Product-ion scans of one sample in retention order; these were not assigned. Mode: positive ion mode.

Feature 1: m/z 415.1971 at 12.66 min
83.082 [4]
109.101 [5]
123.122 [7]
185.060 [5]
185.098 [5]
203.074 [7]
213.131 [12]
214.128 [4]
215.075 [6]
225.089 [5]
239.108 [16]
243.094 [8]
257.114 [100]
258.119 [22]
267.153 [6]
281.115 [5]
295.165 [15]
296.181 [6]
299.125 [11]
313.183 [8]
317.138 [23]
355.187 [5]

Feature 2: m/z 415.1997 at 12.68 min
109.101 [5]
123.118 [12]
157.066 [4]
177.049 [4]
191.062 [5]
203.074 [8]
213.127 [21]
215.079 [6]
229.083 [7]
239.107 [13]
243.096 [5]
245.098 [4]
257.116 [100]
258.121 [18]
271.133 [4]
295.167 [13]
299.128 [12]
300.128 [5]
313.187 [7]
317.137 [38]
317.197 [4]
318.141 [10]

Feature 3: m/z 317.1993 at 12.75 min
145.063 [9]
157.070 [9]
159.083 [14]
171.080 [8]
173.093 [10]
175.073 [9]
185.091 [12]
185.126 [10]
199.110 [9]
201.120 [8]
213.127 [14]
225.129 [20]
227.102 [8]
227.144 [41]
239.141 [11]
243.139 [10]
255.165 [10]
269.186 [11]
281.189 [100]
282.193 [28]
299.198 [26]
300.208 [8]

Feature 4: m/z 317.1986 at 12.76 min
129.068 [5]
159.080 [12]
171.085 [6]
173.091 [9]
185.101 [8]
187.074 [8]
187.113 [6]
199.115 [5]
201.123 [11]
211.109 [6]
213.124 [11]
215.144 [7]
216.140 [7]
225.124 [12]
227.142 [9]
229.154 [5]
231.156 [6]
253.193 [5]
271.211 [5]
281.189 [100]
282.192 [16]
299.201 [14]

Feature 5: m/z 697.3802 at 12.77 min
197.044 [4]
203.090 [5]
231.100 [4]
257.144 [6]
275.128 [12]
276.140 [6]
295.169 [4]
313.179 [36]
314.183 [4]
331.189 [100]
332.193 [18]
333.194 [6]
349.203 [28]
350.192 [8]

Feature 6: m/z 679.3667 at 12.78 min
257.120 [6]
271.134 [8]
275.128 [40]
276.131 [7]
285.183 [4]
313.125 [4]
313.178 [73]
313.306 [4]
314.184 [18]
327.372 [4]
331.189 [100]
332.196 [17]
333.194 [5]
347.172 [4]
349.201 [24]
350.202 [11]
350.317 [4]
353.262 [4]
409.224 [4]
543.265 [4]
644.440 [5]

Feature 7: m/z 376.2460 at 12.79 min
209.129 [23]
216.150 [21]
275.180 [19]
292.198 [100]
293.194 [34]
293.236 [36]
294.196 [20]
302.183 [86]
303.183 [25]
335.239 [20]

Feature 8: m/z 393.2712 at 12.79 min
171.080 [3]
199.108 [2]
211.151 [3]
213.128 [3]
239.128 [2]
269.184 [3]
279.199 [2]
297.169 [3]
299.198 [35]
300.199 [6]
302.186 [3]
303.203 [2]
313.173 [2]
317.205 [3]
362.008 [2]
376.258 [100]
377.257 [27]
378.257 [3]

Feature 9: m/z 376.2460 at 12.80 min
84.097 [11]
202.098 [9]
209.123 [44]
210.144 [19]
218.122 [9]
243.068 [9]
245.123 [13]
268.171 [10]
276.179 [15]
292.199 [43]
293.180 [59]
302.186 [100]
303.184 [18]
358.245 [21]

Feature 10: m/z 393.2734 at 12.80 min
292.209 [3]
297.187 [3]
299.194 [15]
302.181 [3]
376.256 [100]
377.259 [31]
378.264 [3]

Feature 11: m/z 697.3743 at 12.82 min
96.991 [3]
203.069 [9]
203.115 [3]
215.064 [4]
270.191 [3]
271.131 [3]
275.126 [12]
291.159 [3]
295.178 [4]
313.177 [23]
314.175 [4]
331.190 [100]
332.193 [24]
349.200 [15]
350.205 [6]
663.414 [3]

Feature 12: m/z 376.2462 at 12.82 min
134.877 [4]
191.129 [4]
208.146 [4]
209.125 [22]
210.129 [13]
218.129 [6]
219.115 [5]
275.188 [6]
276.188 [4]
292.198 [57]
293.187 [69]
294.189 [14]
302.186 [100]
302.290 [4]
303.195 [15]
343.218 [4]
358.249 [17]
359.266 [4]

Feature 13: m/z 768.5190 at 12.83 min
229.136 [3]
376.256 [100]
376.377 [5]
376.445 [3]
377.263 [31]
378.253 [4]
378.305 [3]
393.284 [91]
393.392 [5]
394.282 [27]
395.267 [3]
395.364 [3]

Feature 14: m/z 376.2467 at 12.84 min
126.059 [5]
208.146 [5]
209.129 [43]
210.133 [8]
218.127 [13]
219.111 [6]
275.173 [9]
292.199 [60]
293.187 [64]
294.189 [8]
302.186 [100]
303.190 [19]
358.249 [20]

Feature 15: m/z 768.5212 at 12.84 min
376.256 [100]
376.388 [3]
377.261 [30]
378.253 [2]
393.285 [81]
394.287 [21]
395.273 [2]
500.974 [2]
645.596 [2]

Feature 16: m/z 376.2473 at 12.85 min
125.070 [6]
209.130 [40]
210.129 [5]
218.128 [10]
219.117 [7]
275.175 [26]
292.200 [89]
293.188 [77]
294.188 [8]
302.185 [100]
303.188 [26]
358.254 [25]
359.250 [8]

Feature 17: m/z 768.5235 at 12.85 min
376.257 [100]
377.260 [25]
378.268 [3]
393.285 [74]
394.283 [28]
395.291 [4]

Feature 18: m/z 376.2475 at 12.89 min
208.139 [5]
209.127 [37]
210.135 [8]
218.128 [11]
219.117 [7]
275.176 [15]
292.202 [88]
293.188 [80]
294.183 [12]
295.170 [5]
302.186 [100]
303.188 [19]
343.211 [5]
358.244 [17]

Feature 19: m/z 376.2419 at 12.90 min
57.070 [5]
108.049 [4]
208.141 [5]
209.128 [41]
210.139 [12]
218.129 [12]
219.129 [6]
225.132 [4]
254.129 [4]
275.170 [15]
276.171 [4]
276.209 [5]
292.200 [83]
293.184 [70]
294.187 [16]
302.183 [100]
303.191 [28]
358.238 [18]
359.248 [7]

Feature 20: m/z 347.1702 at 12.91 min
81.071 [8]
107.082 [11]
177.085 [7]
185.094 [9]
203.106 [10]
207.094 [8]
229.093 [22]
230.103 [8]
231.102 [100]
232.101 [33]
239.106 [9]
243.130 [11]
244.110 [31]
245.115 [8]
257.119 [21]
258.117 [12]
271.129 [11]
273.147 [14]
287.162 [9]
297.148 [10]
315.160 [61]
316.160 [9]

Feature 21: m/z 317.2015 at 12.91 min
83.084 [6]
159.081 [6]
171.079 [6]
175.080 [6]
187.074 [6]
197.094 [7]
199.110 [6]
213.128 [7]
214.127 [6]
215.106 [12]
217.117 [6]
225.129 [8]
227.140 [10]
229.122 [100]
230.123 [17]
243.134 [15]
255.169 [8]
256.183 [6]
274.187 [8]
281.192 [6]
299.198 [28]
300.203 [7]

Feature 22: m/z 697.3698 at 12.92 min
203.069 [6]
215.072 [4]
252.103 [4]
257.037 [4]
257.111 [6]
258.122 [5]
275.123 [15]
275.163 [9]
285.211 [4]
295.167 [4]
313.179 [30]
314.175 [7]
314.215 [7]
329.167 [4]
331.187 [100]
332.186 [25]
333.197 [3]
349.199 [28]
350.202 [6]
351.222 [3]
645.359 [3]
661.448 [4]

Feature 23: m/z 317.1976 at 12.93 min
69.068 [6]
159.078 [8]
171.076 [5]
175.076 [6]
176.080 [6]
185.090 [5]
187.072 [7]
201.087 [7]
201.122 [8]
213.129 [7]
215.099 [8]
216.110 [5]
217.125 [5]
225.131 [9]
227.146 [7]
229.121 [100]
230.125 [19]
231.139 [6]
243.138 [12]
243.175 [7]
281.184 [7]
299.201 [20]

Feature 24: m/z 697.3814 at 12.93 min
164.812 [3]
191.077 [3]
203.071 [4]
242.105 [3]
257.115 [9]
269.192 [3]
271.129 [4]
275.128 [15]
276.139 [6]
303.220 [4]
313.181 [35]
314.181 [8]
315.193 [5]
331.188 [100]
332.192 [25]
333.203 [8]
349.198 [48]
350.201 [7]
366.264 [4]
607.340 [4]
635.467 [5]

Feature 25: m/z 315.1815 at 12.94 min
159.077 [6]
171.083 [5]
175.086 [7]
197.110 [6]
201.085 [9]
201.123 [6]
203.098 [9]
216.116 [8]
225.123 [7]
226.125 [6]
227.145 [6]
229.120 [100]
230.130 [6]
237.114 [5]
239.148 [6]
243.136 [10]
279.176 [13]
280.172 [5]
281.183 [7]
297.182 [14]
299.197 [26]
300.057 [7]

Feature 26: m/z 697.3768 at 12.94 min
201.041 [3]
203.071 [3]
204.067 [5]
257.114 [10]
275.131 [14]
276.128 [4]
299.189 [3]
313.180 [32]
313.279 [4]
314.184 [8]
331.188 [100]
331.346 [3]
332.189 [27]
333.194 [3]
349.201 [27]
349.301 [3]
350.201 [9]
365.786 [3]

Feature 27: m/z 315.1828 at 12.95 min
83.083 [6]
158.073 [6]
159.080 [5]
171.080 [6]
175.072 [8]
191.068 [6]
197.092 [9]
199.113 [5]
203.067 [13]
213.120 [8]
215.123 [10]
225.131 [9]
227.152 [8]
229.124 [100]
230.122 [7]
237.117 [5]
243.144 [6]
279.170 [12]
280.171 [6]
281.186 [8]
297.198 [8]
299.195 [20]

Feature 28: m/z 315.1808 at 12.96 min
69.070 [8]
147.077 [8]
157.060 [7]
175.078 [6]
199.107 [8]
211.119 [10]
213.125 [10]
215.101 [7]
225.129 [15]
227.142 [11]
229.123 [100]
230.124 [11]
241.121 [10]
243.141 [10]
255.168 [11]
257.154 [8]
279.174 [18]
281.202 [7]
297.195 [9]
298.193 [7]
299.197 [22]
300.197 [9]

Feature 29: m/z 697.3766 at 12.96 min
203.066 [7]
217.114 [3]
258.122 [3]
271.131 [4]
275.131 [10]
281.196 [3]
299.191 [4]
313.179 [32]
314.184 [7]
331.189 [100]
332.196 [16]
333.232 [5]
349.198 [27]
350.198 [8]

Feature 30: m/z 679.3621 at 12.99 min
257.120 [4]
261.121 [6]
275.125 [43]
276.127 [4]
295.179 [7]
297.228 [4]
299.193 [4]
313.180 [61]
314.184 [13]
331.187 [100]
331.310 [6]
332.196 [22]
333.199 [6]
349.199 [20]
350.201 [5]
352.134 [6]
515.231 [5]
587.304 [4]
624.327 [4]
641.311 [5]
663.389 [5]
679.364 [9]

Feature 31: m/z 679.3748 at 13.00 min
257.114 [7]
275.132 [33]
276.131 [6]
276.228 [6]
295.169 [7]
313.174 [59]
314.183 [13]
331.189 [100]
332.193 [18]
333.197 [5]
349.204 [22]
350.211 [5]
587.284 [3]
641.329 [5]
642.351 [6]
645.358 [5]
660.381 [4]
661.396 [3]
677.368 [4]

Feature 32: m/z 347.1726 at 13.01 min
95.086 [20]
107.085 [24]
109.106 [13]
159.078 [20]
185.103 [11]
187.080 [25]
199.110 [11]
204.075 [11]
205.085 [16]
207.101 [14]
227.104 [20]
229.123 [12]
231.099 [88]
232.110 [41]
233.110 [11]
245.115 [100]
246.125 [13]
257.110 [20]
259.129 [16]
260.135 [33]
313.157 [11]
315.163 [17]

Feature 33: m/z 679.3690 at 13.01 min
243.102 [5]
257.117 [10]
275.125 [62]
276.125 [14]
295.167 [7]
313.177 [75]
314.176 [29]
314.274 [5]
329.172 [8]
331.189 [100]
332.188 [21]
349.198 [27]
350.202 [7]
606.323 [5]
623.313 [5]
624.340 [11]
641.340 [19]
642.344 [18]
659.382 [6]
660.360 [8]
677.368 [7]
679.362 [6]

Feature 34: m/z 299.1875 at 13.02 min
69.071 [3]
171.081 [3]
183.079 [9]
184.087 [6]
185.102 [4]
193.103 [3]
197.095 [11]
210.106 [3]
211.110 [11]
212.114 [4]
223.118 [5]
225.127 [23]
226.133 [6]
238.134 [16]
239.142 [47]
240.143 [10]
253.147 [7]
256.151 [3]
257.153 [3]
281.188 [100]
282.192 [21]
283.197 [3]

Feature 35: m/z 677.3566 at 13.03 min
243.124 [9]
245.117 [7]
257.111 [12]
269.138 [9]
275.126 [49]
287.131 [8]
313.176 [87]
314.185 [14]
329.173 [21]
331.188 [100]
332.185 [12]
349.199 [25]
350.199 [7]
605.321 [17]
606.329 [9]
623.340 [30]
624.347 [13]
641.349 [70]
642.345 [32]
659.351 [30]
660.349 [15]
677.364 [32]

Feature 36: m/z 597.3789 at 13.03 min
281.191 [9]
297.185 [7]
299.200 [100]
300.202 [27]
301.217 [4]
311.199 [12]
312.203 [3]
313.211 [8]
314.218 [4]
485.277 [4]
516.319 [3]
541.322 [7]
541.492 [3]
542.341 [13]
579.371 [3]
597.387 [5]

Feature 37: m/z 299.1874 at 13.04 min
69.072 [5]
183.080 [7]
196.095 [3]
197.095 [13]
198.095 [5]
198.123 [3]
210.105 [5]
211.107 [14]
212.115 [5]
213.126 [3]
224.123 [4]
225.127 [28]
226.130 [7]
238.135 [16]
239.142 [52]
240.145 [11]
252.150 [5]
256.144 [6]
266.161 [4]
281.189 [100]
282.192 [21]
283.191 [3]

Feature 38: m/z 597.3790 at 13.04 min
227.146 [2]
239.145 [3]
281.185 [6]
297.184 [9]
299.199 [100]
300.203 [24]
301.201 [3]
311.203 [9]
312.207 [3]
313.209 [8]
541.327 [18]
541.447 [2]
542.329 [8]
543.319 [3]
597.388 [6]

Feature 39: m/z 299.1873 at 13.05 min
69.069 [6]
183.078 [6]
196.087 [4]
197.097 [15]
198.096 [4]
199.110 [4]
210.106 [5]
211.111 [11]
212.116 [7]
223.111 [4]
225.127 [25]
226.129 [8]
237.128 [3]
238.135 [14]
239.143 [48]
240.146 [10]
252.151 [5]
253.152 [3]
256.144 [7]
281.189 [100]
282.191 [21]
283.193 [3]

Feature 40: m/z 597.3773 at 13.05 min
279.184 [2]
281.184 [8]
297.183 [7]
298.179 [3]
299.199 [100]
300.202 [23]
301.206 [3]
311.195 [11]
312.199 [4]
313.218 [5]
541.331 [12]
542.333 [4]
597.386 [5]

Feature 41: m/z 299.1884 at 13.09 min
69.069 [3]
183.079 [6]
193.095 [3]
196.090 [4]
197.095 [16]
210.103 [5]
211.110 [13]
212.110 [3]
213.126 [3]
223.115 [4]
225.129 [29]
226.129 [10]
237.137 [3]
238.135 [12]
239.142 [62]
240.144 [11]
251.147 [3]
252.152 [5]
256.144 [3]
266.166 [5]
281.189 [100]
282.192 [20]

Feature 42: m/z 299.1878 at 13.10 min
69.068 [5]
169.097 [2]
183.077 [4]
184.084 [3]
197.096 [11]
199.110 [2]
210.103 [5]
211.113 [12]
212.121 [5]
213.123 [3]
223.106 [4]
225.126 [27]
226.134 [6]
238.133 [16]
239.141 [46]
240.147 [9]
252.151 [4]
253.156 [4]
256.140 [3]
266.163 [4]
281.188 [100]
282.192 [17]

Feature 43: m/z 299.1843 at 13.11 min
69.069 [5]
157.064 [3]
183.078 [6]
196.088 [3]
197.098 [7]
198.098 [3]
210.106 [4]
211.111 [15]
212.116 [5]
213.125 [4]
225.126 [32]
226.136 [9]
238.134 [20]
239.142 [60]
240.148 [7]
252.151 [5]
253.159 [5]
256.149 [6]
266.168 [5]
281.189 [100]
282.193 [21]
283.215 [3]

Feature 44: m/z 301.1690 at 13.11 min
69.065 [10]
145.059 [9]
183.077 [6]
185.090 [5]
189.055 [9]
197.094 [14]
198.099 [6]
203.054 [5]
208.120 [7]
211.113 [9]
212.118 [7]
213.127 [5]
225.128 [44]
226.129 [16]
238.131 [16]
239.142 [59]
240.145 [18]
252.149 [9]
281.187 [100]
282.195 [49]
283.197 [6]
299.196 [59]

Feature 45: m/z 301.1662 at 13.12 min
69.069 [16]
95.083 [8]
147.078 [7]
151.036 [8]
159.078 [8]
189.050 [10]
197.093 [24]
198.095 [12]
203.077 [9]
210.099 [6]
211.111 [17]
225.125 [30]
226.127 [18]
238.131 [15]
239.138 [51]
240.143 [27]
253.151 [8]
266.161 [9]
267.168 [7]
281.188 [100]
282.197 [36]
299.200 [63]

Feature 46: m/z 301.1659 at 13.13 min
69.068 [11]
109.101 [9]
145.063 [11]
147.081 [14]
159.080 [14]
183.079 [10]
189.056 [10]
197.097 [15]
203.066 [13]
211.110 [12]
212.119 [10]
225.127 [39]
226.128 [14]
227.135 [11]
238.133 [15]
239.140 [62]
240.140 [27]
245.127 [9]
254.161 [10]
281.189 [100]
282.194 [43]
299.196 [71]

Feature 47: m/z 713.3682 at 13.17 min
227.137 [6]
229.117 [4]
257.117 [4]
269.187 [5]
271.127 [9]
271.184 [4]
275.136 [5]
289.143 [10]
313.176 [11]
314.177 [6]
329.193 [6]
330.174 [4]
331.187 [100]
332.188 [16]
349.197 [36]
349.270 [9]
350.202 [4]
381.210 [5]
383.198 [5]
578.507 [4]
653.947 [5]

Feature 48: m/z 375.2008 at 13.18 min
67.053 [25]
83.048 [52]
95.047 [100]
95.086 [19]
111.143 [15]
121.096 [23]
123.126 [12]
133.099 [16]
159.073 [12]
173.099 [13]
191.142 [19]
201.131 [45]
202.080 [12]
203.061 [11]
292.203 [21]
293.186 [11]
297.178 [41]
298.191 [14]
302.194 [30]
302.264 [12]
314.192 [11]
315.205 [26]

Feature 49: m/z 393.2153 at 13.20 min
83.047 [12]
95.049 [34]
95.085 [8]
113.055 [7]
113.096 [7]
119.086 [12]
133.101 [28]
175.145 [13]
191.140 [27]
201.126 [35]
209.154 [7]
219.135 [22]
220.141 [7]
227.140 [8]
237.146 [7]
251.163 [13]
255.158 [8]
271.141 [7]
297.169 [36]
298.178 [10]
376.258 [100]
377.259 [19]

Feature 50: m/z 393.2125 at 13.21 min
67.051 [8]
95.049 [52]
113.095 [9]
119.082 [22]
133.101 [25]
175.147 [16]
189.084 [8]
191.147 [48]
201.128 [55]
209.157 [13]
219.137 [44]
220.137 [22]
227.131 [12]
251.170 [11]
255.151 [22]
272.138 [9]
297.168 [46]
298.172 [8]
315.190 [12]
333.205 [8]
376.260 [100]
377.251 [20]

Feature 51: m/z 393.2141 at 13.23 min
67.053 [14]
83.047 [22]
95.047 [62]
119.086 [24]
133.102 [44]
173.130 [13]
175.145 [46]
191.142 [64]
192.143 [16]
201.126 [60]
203.144 [14]
209.149 [21]
219.138 [60]
227.143 [16]
237.150 [13]
251.168 [13]
255.155 [22]
271.130 [13]
297.171 [54]
315.189 [13]
376.256 [100]
377.258 [18]

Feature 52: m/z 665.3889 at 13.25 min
125.131 [5]
145.062 [5]
159.079 [5]
177.054 [11]
189.054 [54]
190.058 [5]
191.067 [30]
192.072 [5]
203.069 [59]
204.074 [7]
205.084 [12]
217.083 [9]
231.099 [10]
245.114 [11]
259.131 [26]
260.135 [5]
271.201 [8]
297.183 [7]
315.193 [100]
316.196 [22]
333.204 [35]
334.207 [9]

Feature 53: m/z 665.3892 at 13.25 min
125.132 [4]
145.063 [5]
159.080 [4]
177.052 [12]
189.054 [56]
190.056 [8]
191.069 [32]
192.075 [3]
203.069 [58]
204.073 [6]
205.087 [11]
217.085 [8]
231.100 [8]
245.115 [16]
259.132 [28]
260.138 [5]
271.204 [5]
297.186 [6]
315.194 [100]
316.198 [23]
333.205 [30]
334.207 [8]

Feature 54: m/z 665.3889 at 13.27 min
125.131 [5]
145.065 [5]
159.079 [4]
177.054 [12]
189.053 [55]
190.057 [6]
191.069 [33]
192.073 [4]
203.069 [59]
204.074 [7]
205.084 [10]
217.085 [7]
231.101 [9]
245.117 [12]
259.131 [26]
260.135 [4]
271.202 [6]
297.182 [7]
315.194 [100]
316.198 [19]
333.203 [31]
334.207 [8]

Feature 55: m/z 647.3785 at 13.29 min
111.116 [12]
177.049 [11]
191.070 [100]
192.069 [15]
203.074 [12]
205.087 [32]
219.096 [10]
231.104 [11]
245.117 [15]
247.138 [7]
259.130 [13]
273.158 [6]
283.181 [6]
297.183 [28]
298.188 [8]
299.193 [6]
315.193 [36]
316.199 [15]
331.225 [5]
611.371 [21]
611.443 [6]
612.401 [9]

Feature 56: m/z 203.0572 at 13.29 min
79.058 [16]
91.054 [37]
103.051 [9]
107.044 [8]
115.052 [53]
116.062 [27]
117.068 [8]
128.061 [46]
129.069 [53]
130.072 [9]
131.083 [49]
132.060 [10]
141.069 [55]
144.055 [100]
145.060 [17]
157.063 [36]
158.067 [19]
159.080 [20]
169.074 [31]
175.072 [9]
185.058 [25]
187.075 [13]

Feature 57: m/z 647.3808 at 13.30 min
111.117 [12]
147.082 [9]
159.075 [8]
177.053 [11]
189.059 [10]
191.071 [100]
203.068 [13]
205.085 [30]
229.134 [8]
231.098 [22]
245.119 [9]
255.170 [14]
259.143 [9]
271.208 [7]
273.146 [7]
297.182 [22]
315.199 [38]
316.198 [19]
555.299 [7]
593.371 [6]
611.383 [19]
629.392 [8]

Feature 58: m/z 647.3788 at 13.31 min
69.071 [5]
109.112 [5]
177.053 [7]
189.056 [10]
190.074 [6]
191.068 [100]
192.076 [14]
203.063 [8]
205.086 [15]
206.091 [7]
217.085 [14]
231.103 [15]
232.102 [6]
245.120 [10]
247.133 [5]
273.150 [7]
297.183 [20]
315.189 [38]
316.200 [6]
593.337 [6]
611.377 [6]
612.382 [6]

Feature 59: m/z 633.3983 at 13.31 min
159.077 [23]
173.095 [7]
177.164 [11]
201.127 [7]
203.070 [7]
215.139 [6]
227.141 [32]
283.206 [100]
284.207 [27]
301.227 [7]
455.259 [8]
473.268 [19]
474.270 [7]
491.274 [12]
492.278 [6]
559.342 [27]
560.350 [13]
597.394 [22]
598.386 [10]
615.402 [99]
616.408 [42]
617.403 [13]

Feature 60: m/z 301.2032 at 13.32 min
81.069 [19]
121.063 [23]
159.080 [31]
161.095 [31]
171.082 [20]
173.096 [71]
175.110 [54]
185.095 [67]
187.112 [19]
198.105 [14]
199.111 [43]
199.144 [20]
201.124 [33]
213.129 [51]
214.130 [14]
215.139 [73]
216.144 [13]
227.141 [84]
228.147 [24]
241.154 [33]
283.205 [100]
284.208 [26]

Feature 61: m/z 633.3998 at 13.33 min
159.079 [28]
173.094 [8]
203.070 [6]
213.125 [8]
215.142 [8]
227.144 [23]
241.156 [6]
281.187 [6]
283.204 [100]
284.208 [29]
301.214 [5]
473.266 [18]
474.264 [7]
487.274 [6]
491.278 [9]
559.346 [16]
560.345 [6]
597.391 [20]
598.395 [11]
615.398 [98]
616.404 [54]
617.410 [11]

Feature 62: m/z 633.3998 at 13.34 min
159.080 [25]
173.096 [9]
175.109 [6]
177.164 [6]
203.068 [5]
213.132 [5]
215.143 [6]
227.141 [25]
283.204 [100]
284.206 [22]
301.211 [6]
455.256 [7]
473.267 [17]
474.267 [5]
491.273 [10]
559.339 [21]
560.341 [11]
597.386 [22]
598.396 [12]
615.400 [94]
616.407 [51]
617.403 [8]

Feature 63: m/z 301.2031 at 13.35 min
69.071 [13]
81.070 [15]
109.100 [12]
121.064 [17]
147.080 [15]
159.079 [38]
161.095 [33]
171.080 [23]
173.095 [69]
175.111 [59]
185.096 [67]
186.099 [13]
199.111 [33]
201.127 [24]
212.120 [14]
213.125 [59]
215.142 [65]
227.143 [100]
228.148 [25]
241.156 [28]
283.205 [85]
284.207 [22]

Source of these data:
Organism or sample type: Eremophila scoparia
Instrument: micrOTOF-Q II
Preparation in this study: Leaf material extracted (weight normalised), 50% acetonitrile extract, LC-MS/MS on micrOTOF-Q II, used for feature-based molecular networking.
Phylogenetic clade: h14
Setting: eremean
Material: leaf extract
Study: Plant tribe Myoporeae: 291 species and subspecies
